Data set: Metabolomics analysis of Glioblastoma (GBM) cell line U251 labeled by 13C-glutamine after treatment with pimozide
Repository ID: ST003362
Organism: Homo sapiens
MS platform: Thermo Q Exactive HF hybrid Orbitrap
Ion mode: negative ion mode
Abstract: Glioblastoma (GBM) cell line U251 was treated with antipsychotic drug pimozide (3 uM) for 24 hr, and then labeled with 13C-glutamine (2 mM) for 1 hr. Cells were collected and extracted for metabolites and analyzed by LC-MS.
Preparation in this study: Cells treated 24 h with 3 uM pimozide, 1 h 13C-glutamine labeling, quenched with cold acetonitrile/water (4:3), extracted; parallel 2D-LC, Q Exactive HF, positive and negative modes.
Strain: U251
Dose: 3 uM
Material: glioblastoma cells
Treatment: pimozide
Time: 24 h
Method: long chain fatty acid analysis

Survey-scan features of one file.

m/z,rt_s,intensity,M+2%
188.972,430,9.2e4,-
437.024,430,1.2e5,-
273.092,430,6.2e5,-
421.143,430,4.8e5,34
475.197,430,2.2e5,-
549.794,430,1.5e5,-
544.103,430,1.4e5,-
423.007,430,1.4e5,-
448.163,430,9.9e4,-
325.202,430,9.4e4,-
269.139,430,8.8e4,-
558.120,430,1.4e5,-
478.757,430,9.9e4,-
341.180,430,1.3e5,-
287.013,431,9.2e4,-
467.229,432,9.1e4,-
223.134,432,2.7e5,-
281.143,432,3.9e5,-
431.100,433,3.4e5,6
219.103,433,1.4e5,-
209.155,435,1.2e5,-
353.049,435,2.9e5,-
269.122,436,3.2e5,-
323.150,436,2.5e5,-
526.361,436,2.1e5,-
375.166,436,2.4e5,-
389.182,436,2.2e5,-
613.395,437,1.9e5,-
181.124,438,1.8e5,-
429.081,438,9.8e4,-
540.377,439,1.5e5,-
279.127,439,1.3e5,-
641.401,440,9.0e4,-
265.158,440,1.6e5,-
515.226,441,1.7e5,-
440.206,441,2.4e5,-
251.166,442,2.3e5,-
307.156,442,4.0e5,-
309.171,444,5.6e5,-
438.244,444,3.1e5,-
412.218,444,1.1e5,-
297.171,445,6.5e5,-
236.106,445,5.6e5,-
221.155,445,4.0e5,-
668.430,445,3.5e5,11
361.164,445,2.8e5,-
374.290,445,2.0e5,-
587.359,445,1.7e5,-
375.181,445,1.5e5,-
407.169,445,9.9e4,-
282.208,445,5.7e5,-
215.166,445,5.5e5,-
356.172,445,1.2e5,-
310.175,445,1.1e5,-
393.101,445,1.0e5,-
329.154,445,1.0e5,15
220.147,445,1.0e5,-
360.276,445,1.7e5,-
339.163,445,1.1e5,-
499.288,445,1.0e5,-
194.083,445,1.1e5,-
498.284,446,4.1e5,-
484.268,446,4.4e5,7
658.365,446,9.1e4,-
427.971,446,2.9e5,-
428.966,446,1.4e5,-
299.187,447,1.4e5,-
213.150,447,5.1e5,-
215.129,447,1.3e5,-
549.104,448,2.7e5,-
281.122,448,1.1e5,-
412.238,448,1.9e5,-
404.302,448,2.3e5,-
387.197,448,1.1e5,-
418.318,448,2.3e5,-
272.169,449,8.9e4,-
284.053,449,4.1e5,-
570.389,449,1.2e5,-
644.376,449,1.9e5,-
354.088,449,1.4e5,-
279.160,449,1.3e5,-
241.145,450,2.7e5,-
305.004,451,1.2e5,-
320.999,451,9.5e4,-
329.197,451,1.0e5,-
636.375,451,2.1e5,-
464.277,451,4.7e5,-
570.342,451,2.4e5,-
749.502,451,9.3e4,-
556.327,451,2.6e5,-
410.222,452,6.2e5,-
785.477,452,2.3e5,46
417.251,452,4.5e5,-
465.280,452,1.3e5,-
197.155,452,2.0e5,-
488.238,452,1.8e5,-
412.218,452,1.7e5,-
300.992,452,9.4e4,-
234.976,452,3.3e5,-
593.131,452,1.8e5,-
202.987,452,1.4e5,-
360.142,453,1.5e5,-
269.176,453,9.9e4,-
356.997,454,1.0e5,-
607.110,454,9.0e4,-
368.212,454,2.0e5,-
313.166,454,2.4e5,-
512.263,454,2.2e5,-
381.222,456,3.3e5,-
535.325,456,1.2e5,-
315.197,457,5.2e5,-
403.045,457,1.0e5,-
327.164,457,3.2e5,-
283.192,457,1.6e5,-
449.151,457,9.7e4,-
352.216,457,1.7e5,-
283.155,458,9.0e4,-
511.365,458,2.4e5,-
497.349,459,1.7e5,-
527.357,459,6.6e5,8
508.206,461,2.2e5,-
269.139,461,3.9e5,-
226.145,461,9.9e4,-
257.176,461,4.7e5,-
466.222,461,1.0e5,-
341.180,462,1.3e5,-
271.116,462,1.1e5,-
385.166,463,1.1e5,-
353.005,463,9.3e4,-
225.150,464,1.3e5,-
291.163,465,2.0e5,-
497.346,465,1.1e5,-
362.292,465,1.0e5,-
512.243,465,8.9e4,-
348.276,466,1.1e5,-
491.193,467,1.6e5,-
446.191,467,2.6e5,-
408.240,467,2.5e5,-
432.175,467,2.4e5,-
505.208,467,1.5e5,-
281.176,467,2.0e5,-
297.117,469,2.4e5,-
299.166,469,1.7e5,-
470.289,469,2.4e5,-
484.305,469,2.0e5,-
528.295,470,2.4e5,-
542.310,470,2.1e5,-
506.253,470,1.3e5,-
243.197,470,1.1e5,-
520.269,470,1.1e5,-
239.165,470,9.2e4,-
265.181,471,1.3e5,-
224.166,471,9.1e4,-
541.242,472,1.6e5,-
201.150,472,2.0e5,-
446.074,472,1.4e5,-
253.145,473,6.7e5,-
209.155,473,5.0e5,-
489.213,473,1.6e5,-
475.197,473,1.4e5,-
327.164,473,5.5e5,-
402.007,473,4.2e5,-
329.197,473,3.3e5,-
416.023,473,3.3e5,-
227.166,473,2.5e5,-
469.030,473,1.1e5,-
286.052,473,2.8e5,-
343.213,473,2.4e5,-
257.049,473,1.5e5,-
308.191,473,1.1e5,-
225.111,474,2.6e5,-
521.107,474,1.2e5,-
319.071,474,9.1e4,-
455.014,474,1.1e5,-
398.177,474,1.0e5,-
333.086,474,1.3e5,-
267.197,475,1.6e5,-
490.192,475,1.5e5,-
440.996,475,8.8e4,-
237.150,475,2.7e5,-
281.143,475,2.4e5,-
380.222,475,5.2e5,-
277.181,476,1.0e5,-
341.199,476,1.4e5,-
541.242,477,2.0e5,-
440.325,477,2.3e5,-
421.283,478,3.1e5,-
339.163,478,1.7e5,-
324.201,480,1.3e5,-
459.312,480,1.1e5,-
267.124,480,1.2e5,-
489.213,480,1.7e5,-
475.197,481,2.3e5,-
369.981,481,2.0e5,-
207.140,481,1.1e5,-
313.166,481,3.0e5,-
335.053,482,4.7e5,-
269.176,482,9.4e4,-
507.193,482,1.5e5,-
325.011,482,9.2e4,-
301.157,483,1.4e5,-
353.198,483,2.6e5,-
277.145,483,1.7e5,-
492.319,483,1.2e5,-
506.190,484,4.7e5,-
243.197,484,4.6e5,-
229.181,484,1.2e5,-
529.242,484,8.7e4,-
401.004,484,9.7e4,-
520.357,484,8.6e4,-
419.030,485,1.0e5,-
337.011,485,8.8e4,-
391.978,485,1.9e5,-
446.035,485,1.6e5,-
236.971,485,1.1e5,-
351.183,486,1.0e5,-
466.221,486,1.9e5,-
282.180,487,1.4e5,-
235.134,487,2.1e5,-
524.299,488,1.7e5,17
510.284,488,2.1e5,-
329.161,488,1.1e5,-
565.243,488,1.9e5,-
225.150,489,1.3e5,-
469.366,489,1.3e5,-
556.327,489,2.2e5,-
570.342,489,1.9e5,-
221.155,490,1.7e5,-
544.326,490,1.2e5,-
558.342,490,9.9e4,-
364.213,490,1.7e5,-
587.308,490,9.9e4,-
239.166,491,1.4e5,-
283.155,492,4.0e5,-
376.253,493,1.0e5,-
241.181,493,2.8e5,-
320.191,494,6.3e5,4
297.171,494,2.8e5,-
431.171,494,2.4e5,-
505.354,494,2.4e5,-
445.187,494,2.4e5,-
491.338,495,2.4e5,9
617.779,496,2.1e5,-
243.197,496,1.3e5,-
738.894,497,2.2e5,-
396.251,497,1.4e5,-
467.266,498,9.5e4,-
213.150,498,2.9e5,-
609.782,500,1.5e5,-
285.208,501,1.5e5,-
615.317,501,1.2e5,-
541.242,501,2.3e5,-
601.783,502,3.0e5,-
602.285,502,1.9e5,-
263.166,502,9.4e4,-
267.161,502,4.9e5,-
482.295,503,1.1e5,-
295.156,503,1.8e5,-
628.378,503,2.3e5,-
243.197,503,1.5e5,-
627.375,504,6.5e5,-
360.276,504,1.4e5,-
374.292,504,1.2e5,-
376.253,504,1.2e5,-
300.218,505,2.3e5,-
241.181,505,2.3e5,-
601.347,505,1.2e5,-
393.101,506,9.6e4,-
353.198,506,4.5e5,-
453.226,506,1.1e5,-
361.166,506,9.3e4,-
354.201,506,9.8e4,-
193.124,507,1.7e5,-
561.271,508,1.0e5,-
248.080,508,2.0e5,-
575.287,508,1.0e5,-
237.186,508,5.0e5,-
343.213,508,6.7e5,-
612.436,509,1.1e5,-
528.331,509,1.0e5,-
514.316,509,1.2e5,-
565.243,510,3.1e5,-
295.138,510,1.6e5,-
566.247,510,9.1e4,-
510.284,511,1.7e5,-
466.222,511,1.2e5,-
524.300,511,1.2e5,-
284.141,511,1.7e5,-
333.248,511,2.6e5,-
401.165,511,2.4e5,-
541.242,511,1.4e5,-
285.171,512,1.3e5,-
490.193,512,1.2e5,-
251.130,513,1.7e5,-
256.201,513,1.4e5,-
243.197,514,2.3e5,-
553.242,514,1.1e5,-
283.155,514,1.5e5,-
489.213,514,3.4e5,-
475.197,514,3.6e5,-
313.239,514,3.3e5,-
297.171,515,5.1e5,-
277.145,515,3.8e5,-
302.234,515,1.0e5,-
286.185,515,2.4e5,-
540.295,515,2.4e5,-
417.230,516,8.9e4,-
311.975,516,1.1e5,-
323.151,516,2.5e5,-
197.098,516,1.0e5,-
229.181,517,4.5e5,-
355.297,517,4.5e5,-
234.065,517,9.9e4,-
615.317,517,1.9e5,-
339.182,517,1.2e5,-
567.258,518,1.1e5,-
414.261,518,4.0e5,-
225.150,518,3.2e5,-
257.213,518,9.2e4,-
283.192,518,9.8e4,-
371.016,519,2.8e5,-
376.271,519,1.3e5,-
341.234,519,1.9e5,-
390.287,519,1.6e5,-
329.234,520,4.0e5,-
428.185,520,5.0e5,-
499.172,520,2.9e5,-
503.115,520,2.9e5,-
284.141,520,1.1e5,-
505.009,520,1.1e5,-
315.218,520,8.7e4,-
220.961,520,1.3e5,-
519.027,520,1.2e5,-
456.203,520,3.9e5,-
526.324,520,2.1e5,-
404.302,520,1.9e5,-
418.318,520,1.7e5,-
255.161,520,1.2e5,-
473.003,520,9.9e4,-
572.331,520,8.8e4,-
283.138,520,7.0e5,-
341.180,520,3.8e5,-
253.083,520,2.5e5,-
417.058,520,2.1e5,31
487.020,520,1.3e5,-
322.994,520,1.0e5,-
501.038,521,9.1e4,-
368.194,522,1.6e5,-
394.237,522,8.9e4,-
362.292,522,1.6e5,-
271.192,522,4.8e5,-
376.307,522,1.4e5,-
496.305,523,2.6e5,-
555.259,523,1.3e5,-
283.155,523,2.6e5,-
373.260,523,1.3e5,-
397.308,523,1.3e5,-
534.284,523,1.6e5,-
548.300,524,1.2e5,-
601.324,524,5.3e5,8
567.258,524,1.0e5,-
509.326,524,1.0e5,-
495.312,524,9.5e4,-
424.248,525,4.8e5,6
223.134,525,2.3e5,-
282.099,525,1.3e5,-
415.318,526,5.9e5,-
429.334,526,5.4e5,4
481.354,526,1.6e5,-
288.218,526,1.4e5,-
263.132,526,1.3e5,-
568.163,526,8.8e4,-
495.369,526,2.3e5,-
490.223,526,1.7e5,-
302.234,526,1.7e5,-
607.123,526,9.9e4,-
731.422,526,9.3e4,-
393.250,526,2.6e5,-
407.266,526,2.6e5,-
279.127,527,1.4e5,-
565.242,528,1.1e5,-
475.307,528,9.5e4,-
308.191,528,2.4e5,-
453.226,528,1.5e5,-
329.234,529,5.0e5,-
584.231,529,3.6e5,12
509.301,529,2.2e5,-
211.135,529,1.8e5,-
586.347,529,1.3e5,-
315.218,529,1.1e5,-
580.288,529,1.7e5,-
452.279,529,1.6e5,-
502.271,529,1.1e5,35
594.303,529,2.8e5,-
243.197,529,1.4e5,-
556.327,529,1.2e5,-
608.319,529,1.1e5,-
460.222,529,9.2e4,-
417.280,530,1.7e5,-
481.303,530,2.1e5,-
